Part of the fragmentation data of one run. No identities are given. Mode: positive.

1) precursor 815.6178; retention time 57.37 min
[124.9989, 73];[184.0718, 1000];[185.0754, 290];[186.0761, 187].

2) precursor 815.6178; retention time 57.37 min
[184.0234, 1000];[185.0067, 395];[186.0182, 219];[772.4896, 63];[815.6162, 69].

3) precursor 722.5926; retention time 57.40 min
[184.0718, 1000];[185.0754, 263];[186.0760, 118].

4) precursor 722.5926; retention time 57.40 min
[184.0254, 1000];[185.0365, 328];[186.0586, 148].

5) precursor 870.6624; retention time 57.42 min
[184.0629, 99];[288.1570, 163];[685.5887, 872];[686.3567, 45];[729.5193, 655];[811.6353, 381];[812.6130, 1000];[852.6276, 107].

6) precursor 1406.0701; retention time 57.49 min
[339.2771, 146];[340.3475, 99];[364.3141, 336];[365.2117, 231];[562.5316, 118];[702.5523, 610];[703.5426, 1000];[704.6128, 531];[925.8838, 210];[926.7814, 246].

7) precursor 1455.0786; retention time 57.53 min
[720.6780, 434];[721.5867, 1000];[722.6100, 407];[734.6647, 373];[735.6031, 590];[736.5468, 371];[749.7030, 134];[750.6603, 103];[844.6587, 48];[1397.1978, 75].

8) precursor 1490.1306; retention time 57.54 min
[720.6732, 212];[744.5923, 741];[745.5850, 1000];[746.6655, 778];[758.7119, 142];[759.6777, 70];[760.6891, 73];[770.6498, 139];[928.6628, 68];[929.7056, 100].

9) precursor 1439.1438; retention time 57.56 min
[718.5081, 52];[719.6940, 93];[720.5747, 1000];[721.6571, 184];[722.5734, 107];[734.6824, 112];[903.5956, 111].

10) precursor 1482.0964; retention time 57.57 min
[720.5604, 525];[721.6215, 1000];[722.5569, 506];[734.5295, 612];[735.6290, 151];[736.6484, 153];[748.6355, 371];[760.6123, 279];[761.6504, 395];[762.6207, 651].

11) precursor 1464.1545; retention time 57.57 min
[718.6797, 92];[719.6174, 81];[720.6263, 1000];[734.6512, 81];[744.6067, 690];[745.6149, 91];[746.6343, 132];[758.6415, 123];[927.7284, 83];[1405.2004, 57].

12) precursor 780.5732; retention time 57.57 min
[364.2367, 108];[365.2624, 136];[389.2983, 165];[390.2792, 783];[391.2703, 1000];[392.2407, 464];[393.2520, 70];[416.3115, 68];[639.5486, 481];[762.5776, 306].

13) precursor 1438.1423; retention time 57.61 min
[718.5797, 602];[719.6627, 95];[720.6014, 1000];[732.6713, 131];[734.6436, 112];[901.7137, 86];[903.6737, 46];[1379.1029, 48].

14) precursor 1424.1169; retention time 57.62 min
[638.5373, 59];[706.4611, 1000];[718.6755, 807];[719.4888, 89];[720.6482, 823];[732.5618, 130];[750.6371, 108];[889.6694, 179];[903.6361, 93];[997.0176, 156].

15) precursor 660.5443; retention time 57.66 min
[313.2207, 113];[314.2354, 145];[315.2478, 78];[337.2349, 60];[363.2339, 54];[625.5316, 124];[643.5424, 1000].

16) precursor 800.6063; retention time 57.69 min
[183.9516, 1000];[659.6144, 109];[757.4830, 426];[758.5853, 43].

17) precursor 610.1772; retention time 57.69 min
[149.0439, 179];[221.0828, 281];[239.0932, 188];[281.0493, 135];[285.0079, 416];[299.0597, 254];[355.0675, 1000];[400.9818, 126];[415.0343, 96];[418.9922, 92].

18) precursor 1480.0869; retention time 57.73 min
[718.5981, 128];[719.7768, 129];[720.6014, 1000];[721.6719, 144];[734.6718, 545];[735.7480, 109];[746.6312, 761];[760.7031, 850];[774.6702, 172];[1421.1443, 160].

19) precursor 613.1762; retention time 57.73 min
[149.0438, 328];[221.0826, 357];[285.0078, 373];[286.0080, 361];[287.0049, 421];[301.0567, 279];[355.0677, 423];[356.0681, 818];[357.0655, 965];[358.0658, 1000].

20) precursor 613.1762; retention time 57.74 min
[281.0329, 48];[282.9903, 52];[355.0669, 383];[356.0477, 828];[357.0160, 1000];[358.0055, 952];[373.0354, 69];[374.0565, 67];[580.1204, 127];[596.1237, 94].

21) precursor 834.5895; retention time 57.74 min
[183.9754, 130];[651.5140, 174];[775.4768, 1000];[776.3760, 47].

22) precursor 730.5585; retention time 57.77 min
[184.0721, 749];[293.3003, 49];[339.2871, 563];[340.2902, 1000];[341.2935, 591];[367.3073, 40];[390.2737, 95];[391.2780, 142];[392.2800, 90].

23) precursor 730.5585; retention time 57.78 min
[339.2626, 139];[340.2616, 196];[341.2559, 142];[365.2986, 48];[390.2610, 601];[391.2537, 1000];[392.2382, 602];[712.5559, 311].

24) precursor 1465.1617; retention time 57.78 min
[720.6024, 881];[721.6113, 110];[734.6437, 129];[745.6151, 74];[746.6245, 1000];[747.6531, 92];[760.6030, 176];[903.6616, 70];[929.6699, 76];[1407.0107, 62].

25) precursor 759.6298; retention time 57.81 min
[183.9637, 1000];[184.9319, 128];[742.6123, 125].

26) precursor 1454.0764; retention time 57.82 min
[719.6061, 45];[720.5965, 1000];[721.4225, 94];[734.5983, 820];[735.5092, 98];[748.6631, 137];[752.6510, 50];[917.7177, 143];[1395.2156, 54].

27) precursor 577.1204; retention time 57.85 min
[221.0908, 939];[239.1977, 112];[247.2853, 107];[281.0342, 480];[295.1707, 116];[355.1280, 1000];[415.1222, 469];[489.1116, 453];[558.6600, 617];[559.5794, 461].

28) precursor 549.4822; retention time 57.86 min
[123.0820, 172];[135.0731, 207];[137.0636, 162];[211.1494, 231];[219.1775, 231];[237.1765, 1000];[239.1932, 655];[265.1980, 597];[285.1680, 221];[313.2409, 615].

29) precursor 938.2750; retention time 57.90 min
[281.0797, 119];[341.0166, 160];[355.0404, 515];[371.0168, 156];[429.1049, 1000];[445.0959, 143];[503.0815, 113];[888.1891, 112];[889.1702, 492];[903.2001, 253].

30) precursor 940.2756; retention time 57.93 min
[354.9940, 372];[356.0520, 225];[357.0523, 285];[371.1393, 135];[429.0999, 631];[430.1261, 404];[431.1045, 599];[890.4783, 174];[891.2811, 1000];[905.3282, 247].

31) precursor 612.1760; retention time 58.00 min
[149.0436, 242];[221.0826, 292];[239.0929, 196];[285.0082, 278];[287.0042, 244];[299.0598, 194];[301.0569, 153];[355.0672, 666];[356.0686, 339];[357.0655, 1000].

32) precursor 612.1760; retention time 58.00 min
[221.1349, 52];[281.0240, 57];[355.0571, 567];[356.0538, 422];[357.0416, 1000];[373.1470, 51];[579.2239, 74];[595.1623, 61].

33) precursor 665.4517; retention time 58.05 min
[440.2030, 51];[441.2078, 45];[495.2622, 96];[496.2658, 539];[497.2686, 752];[552.3273, 436];[553.3303, 1000];[608.3904, 90];[609.3929, 499].

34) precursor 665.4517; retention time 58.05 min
[552.3460, 54];[553.3439, 123];[608.3497, 230];[609.3864, 1000].

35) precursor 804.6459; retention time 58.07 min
[183.9861, 94];[388.2692, 56];[389.2632, 289];[390.2417, 876];[415.2984, 373];[416.2491, 1000];[417.1901, 47];[418.2475, 180];[663.5006, 418];[786.5349, 303].

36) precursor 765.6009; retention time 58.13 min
[184.0717, 1000];[185.0752, 334];[186.0759, 244].

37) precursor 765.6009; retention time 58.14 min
[184.0256, 1000];[184.9948, 439];[185.9851, 304];[187.0834, 61];[585.6266, 43].

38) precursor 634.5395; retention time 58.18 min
[269.1834, 52];[287.1901, 141];[313.1988, 795];[361.2355, 121];[599.4994, 133];[617.4811, 1000].

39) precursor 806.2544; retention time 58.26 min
[184.0716, 235];[237.0773, 1000];[238.0779, 259];[239.0739, 251];[311.0953, 48].

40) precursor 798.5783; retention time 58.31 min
[184.0718, 1000];[185.0753, 141];[186.0761, 50];[657.5675, 286].

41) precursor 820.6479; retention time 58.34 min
[184.0101, 704];[679.5593, 835];[761.6158, 92];[762.5784, 1000];[777.4821, 101];[802.6571, 66].

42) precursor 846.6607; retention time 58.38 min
[184.1025, 248];[478.3727, 66];[661.6722, 126];[705.6566, 1000];[786.7834, 40];[787.6733, 101];[788.6278, 477];[828.8573, 76].

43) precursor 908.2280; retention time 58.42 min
[149.0435, 117];[223.0618, 169];[225.0401, 120];[281.0483, 254];[285.0075, 459];[299.0590, 367];[341.0145, 172];[355.0670, 1000];[359.0252, 450];[429.0846, 93].

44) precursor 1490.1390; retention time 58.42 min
[718.6974, 809];[732.6362, 627];[744.7455, 800];[746.7912, 517];[762.7633, 234];[770.5465, 231];[772.7438, 1000];[786.7977, 196];[927.9215, 251];[969.8386, 189].

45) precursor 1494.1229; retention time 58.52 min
[605.5812, 158];[606.6327, 326];[607.6426, 188];[706.5398, 562];[732.6039, 1000];[734.6518, 137];[746.6393, 239];[747.6373, 164];[762.6190, 806];[788.6868, 414].

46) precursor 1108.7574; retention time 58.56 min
[604.6067, 374];[622.5781, 74];[766.6765, 81];[928.7490, 143];[946.7810, 121];[1090.7194, 1000].

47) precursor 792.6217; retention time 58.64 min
[184.0718, 1000];[185.0753, 336];[186.0760, 303];[187.0796, 68];[264.2668, 90];[265.2698, 88].

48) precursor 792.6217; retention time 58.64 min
[183.9770, 1000];[185.0004, 434];[186.0211, 369];[264.1953, 183];[265.2221, 187];[611.6497, 327];[612.6152, 742];[630.7090, 261];[651.5336, 460];[774.5742, 144].

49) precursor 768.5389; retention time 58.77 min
[183.9883, 73];[627.5607, 1000];[709.5114, 151];[725.4961, 552].

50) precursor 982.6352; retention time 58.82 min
[288.2478, 98];[356.1184, 94];[527.2062, 72];[624.2505, 141];[742.6598, 205];[784.5740, 73];[788.6770, 1000];[800.2225, 121];[901.2043, 127];[964.9600, 157].

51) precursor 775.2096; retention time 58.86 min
[184.0717, 1000];[185.0752, 125];[186.0758, 49];[237.0773, 665];[238.0782, 260];[650.5792, 128];[651.5859, 45].

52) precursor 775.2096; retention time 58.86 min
[184.0367, 361];[207.1036, 100];[237.0514, 1000];[238.0252, 455];[311.0041, 105];[355.0807, 141];[371.0909, 147];[372.0932, 139];[650.6162, 313];[651.6031, 221].

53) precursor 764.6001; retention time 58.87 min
[184.0717, 1000];[185.0753, 239];[186.0760, 100].

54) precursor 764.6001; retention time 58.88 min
[184.0171, 1000];[185.0269, 282];[186.0487, 120].

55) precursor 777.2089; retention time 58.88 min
[120.9649, 59];[184.0718, 1000];[237.0774, 866];[238.0783, 430];[239.0739, 332];[240.0761, 85];[671.5732, 41];[727.1675, 48].

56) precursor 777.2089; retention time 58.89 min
[184.0075, 269];[237.0410, 1000];[238.0298, 708];[239.0139, 570];[240.0095, 207];[372.0739, 174];[385.2532, 284];[392.2816, 942];[393.2681, 247];[758.6196, 173].

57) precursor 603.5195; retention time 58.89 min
[264.1644, 206];[265.1534, 222];[319.1569, 193];[320.2155, 279];[511.4712, 341];[528.4705, 337];[529.4635, 911];[546.5059, 456];[547.5026, 1000];[585.5147, 504].

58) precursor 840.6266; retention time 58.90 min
[184.0242, 609];[185.0264, 152];[186.0392, 62];[655.5757, 1000];[699.5652, 214];[781.6460, 42].

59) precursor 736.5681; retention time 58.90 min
[184.0718, 1000];[185.0753, 259];[186.0761, 105].

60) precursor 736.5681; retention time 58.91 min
[183.9918, 1000];[185.0143, 316];[186.0226, 130].

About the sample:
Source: Mus musculus
Sample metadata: strain: C57BL/6J; method: LC-MS/MS lipidomics, HSS T3 column, Velos Orbitrap, positive mode; material: lung
Dataset: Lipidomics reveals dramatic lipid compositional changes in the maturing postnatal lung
